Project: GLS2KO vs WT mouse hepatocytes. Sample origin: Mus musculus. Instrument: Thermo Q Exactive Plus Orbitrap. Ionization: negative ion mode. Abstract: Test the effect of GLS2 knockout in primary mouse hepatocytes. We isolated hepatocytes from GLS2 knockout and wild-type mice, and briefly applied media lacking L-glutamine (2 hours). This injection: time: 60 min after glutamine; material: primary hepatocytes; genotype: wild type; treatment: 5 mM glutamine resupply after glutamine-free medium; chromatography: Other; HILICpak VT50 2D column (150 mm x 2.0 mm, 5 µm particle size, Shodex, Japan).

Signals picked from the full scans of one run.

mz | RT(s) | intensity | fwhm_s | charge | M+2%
127.0514 | 3457 | 3.8e5 | 7 | - | -
127.0513 | 3470 | 8.1e5 | 4 | - | -
126.7590 | 3471 | 8.1e5 | 4 | - | -
126.7594 | 3479 | 5.9e5 | 4 | - | -
127.0515 | 3479 | 5.3e5 | 8 | - | -
126.7589 | 3483 | 5.0e5 | 4 | - | -
126.7590 | 3496 | 4.6e5 | 4 | - | -
127.0513 | 3496 | 3.9e5 | 6 | - | -
126.7589 | 3504 | 3.2e5 | 7 | - | -
127.0512 | 3517 | 3.2e5 | 4 | - | -
126.7589 | 3518 | 3.4e5 | 4 | - | -
127.0513 | 3529 | 2.8e5 | 4 | - | -
127.0512 | 3541 | 3.3e5 | 4 | - | -
126.7591 | 3545 | 3.3e5 | 9 | - | -
126.7595 | 3551 | 3.0e5 | 4 | - | -
126.7589 | 3553 | 3.5e5 | 5 | - | -
127.0513 | 3554 | 3.9e5 | 7 | - | -
127.0514 | 3563 | 4.8e5 | 4 | - | -
127.0512 | 3570 | 4.4e5 | 5 | - | -
126.7591 | 3571 | 4.6e5 | 5 | - | -
127.0514 | 3579 | 4.3e5 | 7 | - | -
126.7592 | 3589 | 2.8e5 | 7 | - | -
127.0511 | 3594 | 2.8e5 | 4 | - | -
126.7593 | 3596 | 3.9e5 | 4 | - | -
